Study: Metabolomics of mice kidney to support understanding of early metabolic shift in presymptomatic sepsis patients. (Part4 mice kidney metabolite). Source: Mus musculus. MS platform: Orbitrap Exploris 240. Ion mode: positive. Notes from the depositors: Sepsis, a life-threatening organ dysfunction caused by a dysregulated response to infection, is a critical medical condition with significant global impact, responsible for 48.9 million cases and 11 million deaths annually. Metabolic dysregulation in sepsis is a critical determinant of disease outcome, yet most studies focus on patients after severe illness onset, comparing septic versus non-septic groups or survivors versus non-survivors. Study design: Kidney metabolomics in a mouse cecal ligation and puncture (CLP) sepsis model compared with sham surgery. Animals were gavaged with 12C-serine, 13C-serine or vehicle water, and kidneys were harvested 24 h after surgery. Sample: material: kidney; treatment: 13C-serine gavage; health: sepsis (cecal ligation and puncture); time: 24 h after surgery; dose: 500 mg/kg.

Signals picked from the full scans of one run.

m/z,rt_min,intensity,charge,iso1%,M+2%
290.171,5.89,7.4e5,-,-,-
306.145,5.89,3.7e5,-,-,-
502.298,5.89,3.2e5,-,-,-
692.373,5.89,2.6e5,1,50,-
493.288,5.89,2.2e5,-,-,-
599.831,5.89,2.0e5,2,61,-
389.239,5.89,1.9e5,-,-,-
187.144,5.89,1.9e5,-,-,-
511.280,5.89,1.6e5,-,-,-
255.132,5.90,1.5e6,1,13,-
86.096,5.90,8.7e5,-,-,-
359.229,5.90,7.6e5,-,-,-
215.139,5.90,6.5e5,-,-,-
522.304,5.90,5.7e5,-,-,-
442.302,5.90,3.9e5,-,-,-
326.169,5.90,3.6e5,-,-,-
375.261,5.90,2.3e5,-,-,-
403.266,5.90,1.8e5,-,-,-
499.759,5.90,1.5e5,2,49,-
677.707,5.90,1.4e5,3,148,-
331.198,5.91,5.8e5,-,-,-
333.192,5.91,4.5e5,1,29,-
269.160,5.91,4.1e5,-,-,-
407.185,5.91,3.6e5,-,-,-
565.334,5.91,3.2e5,-,-,-
353.180,5.91,2.8e5,-,-,-
369.175,5.91,2.6e5,-,-,-
347.193,5.91,2.5e5,-,-,-
314.717,5.91,2.3e5,-,-,-
281.099,5.91,2.3e5,-,-,-
135.102,5.91,2.1e5,-,-,-
488.211,5.91,1.8e5,2,54,-
117.091,5.91,1.8e5,-,-,-
393.212,5.91,1.7e5,-,-,-
253.128,5.92,1.3e6,-,-,-
308.197,5.92,6.6e5,-,-,-
270.155,5.92,3.5e5,-,-,-
350.171,5.92,3.3e5,-,-,-
501.754,5.92,2.3e5,2,60,-
451.259,5.92,2.3e5,2,42,-
242.666,5.93,5.3e5,-,-,-
85.065,5.93,3.5e5,-,-,-
499.254,5.93,3.5e5,1,22,-
159.102,5.93,3.1e5,-,-,-
509.955,5.93,2.7e5,3,93,-
258.170,5.93,2.5e5,-,-,-
484.324,5.93,2.1e5,-,-,-
393.726,5.93,2.1e5,-,-,-
278.117,5.94,5.8e5,-,-,-
344.211,5.94,3.7e5,1,31,-
428.287,5.94,3.6e5,-,-,-
394.744,5.94,2.7e5,-,-,-
393.266,5.94,2.1e5,-,-,-
264.188,5.94,1.9e5,-,-,-
345.145,5.94,1.8e5,-,-,-
279.137,5.94,1.5e5,-,-,-
414.236,5.94,1.4e5,-,-,-
253.152,5.96,1.1e6,1,13,-
237.123,5.96,4.6e5,-,-,-
313.122,5.96,3.2e5,-,-,-
344.228,5.96,3.1e5,-,-,-
755.411,5.96,2.7e5,-,-,-
373.281,5.96,2.5e5,-,-,-
579.325,5.96,2.4e5,-,-,-
552.969,5.96,2.1e5,3,104,-
388.219,5.96,1.8e5,-,-,-
175.123,5.96,1.4e5,-,-,-
361.198,5.97,1.2e6,-,-,-
310.174,5.97,7.4e5,-,-,-
199.144,5.97,6.2e5,-,-,-
293.190,5.97,5.1e5,2,28,-
526.362,5.97,3.9e5,1,28,-
580.692,5.97,2.9e5,3,98,-
351.578,5.97,2.5e5,-,-,-
426.235,5.97,1.6e5,-,-,-
585.374,5.97,1.6e5,-,-,-
246.145,5.98,9.1e5,-,-,-
268.127,5.98,5.6e5,-,-,-
331.198,5.98,3.8e5,-,-,-
831.422,5.98,3.1e5,1,46,-
165.112,5.98,2.7e5,-,-,-
353.180,5.98,2.5e5,-,-,-
473.573,5.98,2.0e5,3,70,-
185.128,5.98,2.0e5,-,-,-
853.403,5.98,1.8e5,1,34,-
425.252,5.98,1.6e5,-,-,-
460.276,5.98,1.5e5,-,-,-
406.242,5.98,1.5e5,-,-,-
643.360,5.99,6.3e5,2,65,-
429.243,5.99,5.0e5,3,59,-
332.218,5.99,4.7e5,1,15,-
283.126,5.99,4.6e5,-,-,-
335.188,5.99,4.5e5,-,-,-
722.053,5.99,4.5e5,3,131,-
542.042,5.99,4.3e5,-,-,-
541.792,5.99,3.6e5,2,97,-
601.335,5.99,3.3e5,1,34,-
444.293,5.99,3.2e5,-,-,-
443.790,5.99,2.7e5,-,-,-
671.389,5.99,2.1e5,-,-,-
290.171,5.99,2.0e5,-,-,-
312.153,5.99,1.9e5,-,-,-
183.149,5.99,1.6e5,-,-,-
488.757,5.99,1.6e5,-,-,-
301.171,5.99,1.4e5,2,35,-
405.271,6.00,1.1e6,-,-,-
255.131,6.00,1.1e6,-,-,-
256.175,6.00,8.4e5,-,-,-
254.094,6.00,8.2e5,-,-,-
133.086,6.00,7.7e5,-,-,-
658.341,6.00,5.2e5,3,97,-
215.139,6.00,3.4e5,-,-,-
462.238,6.00,3.2e5,-,-,-
241.095,6.00,3.1e5,-,-,-
256.091,6.00,2.3e5,-,-,-
120.065,6.00,2.2e5,-,-,-
177.112,6.00,1.9e5,-,-,-
507.268,6.00,1.8e5,-,-,-
580.620,6.00,1.5e5,-,-,-
274.212,6.01,1.3e6,-,-,-
364.755,6.01,6.4e5,2,42,-
251.106,6.01,5.8e5,-,-,-
359.229,6.01,4.7e5,-,-,-
538.811,6.01,4.6e5,2,61,-
219.134,6.02,1.3e6,-,-,-
178.134,6.02,1.0e6,1,9,-
267.134,6.02,9.9e5,-,-,-
304.187,6.02,5.8e5,-,-,-
317.179,6.02,4.7e5,3,54,-
326.169,6.02,3.8e5,-,-,-
241.116,6.02,3.5e5,-,-,-
401.287,6.02,3.3e5,-,-,-
229.118,6.02,3.0e5,-,-,-
269.111,6.02,2.9e5,-,-,-
171.113,6.02,2.9e5,-,-,-
201.123,6.02,2.1e5,-,-,-
381.211,6.02,2.1e5,-,-,-
375.767,6.02,2.0e5,-,-,-
373.245,6.04,8.1e5,-,-,-
575.818,6.04,6.9e5,2,56,-
302.207,6.04,6.7e5,-,-,-
581.869,6.04,5.6e5,2,65,-
351.243,6.04,4.1e5,-,-,-
221.096,6.04,3.2e5,-,-,-
455.741,6.04,2.8e5,2,50,-
384.214,6.04,2.6e5,3,63,-
526.863,6.04,2.6e5,-,-,-
324.190,6.04,2.1e5,-,-,-
649.023,6.04,2.0e5,-,-,-
728.873,6.04,1.8e5,-,-,-
486.254,6.04,1.7e5,-,-,-
553.801,6.04,1.5e5,2,65,-
474.292,6.04,1.4e5,-,-,-
296.158,6.05,9.5e5,1,12,-
313.186,6.05,3.5e5,-,-,-
526.827,6.05,2.4e5,2,64,-
434.250,6.05,2.2e5,-,-,-
293.153,6.05,2.0e5,-,-,-
511.288,6.05,1.9e5,-,-,-
208.133,6.05,1.5e5,-,-,-
292.133,6.06,7.9e5,-,-,-
421.219,6.06,6.8e5,-,-,-
570.697,6.06,4.1e5,3,82,-
451.267,6.06,3.9e5,-,-,-
257.093,6.06,3.3e5,-,-,-
570.349,6.06,3.1e5,-,-,-
771.155,6.06,1.9e5,-,-,-
428.274,6.06,1.8e5,-,-,-
358.141,6.06,1.6e5,-,-,-
260.161,6.07,1.3e6,-,-,-
442.757,6.07,5.3e5,2,49,-
456.767,6.07,5.1e5,2,51,-
242.150,6.07,4.8e5,-,-,-
536.828,6.07,4.6e5,-,-,-
275.100,6.07,4.5e5,-,-,-
453.259,6.07,4.4e5,2,46,-
116.071,6.07,4.1e5,-,-,-
317.147,6.07,3.7e5,-,-,-
282.143,6.07,3.6e5,-,-,-
306.179,6.07,3.1e5,-,-,-
597.763,6.07,3.0e5,-,-,-
643.342,6.07,2.8e5,-,-,-
687.713,6.07,2.7e5,3,94,-
503.287,6.07,2.6e5,2,41,-
336.159,6.07,2.0e5,-,-,-
479.296,6.07,1.8e5,2,55,-
592.818,6.07,1.4e5,-,-,-
350.172,6.07,1.4e5,-,-,-
404.921,6.08,7.8e5,3,56,-
244.154,6.08,7.3e5,-,-,-
135.102,6.08,4.2e5,-,-,-
515.282,6.08,3.4e5,1,52,-
469.278,6.08,3.3e5,-,-,-
537.265,6.08,2.9e5,-,-,-
117.091,6.08,2.6e5,-,-,-
157.084,6.08,2.2e5,-,-,-
435.270,6.08,2.0e5,-,-,-
823.403,6.08,1.7e5,-,-,-
189.123,6.08,1.7e5,-,-,-
656.392,6.09,7.8e5,2,67,-
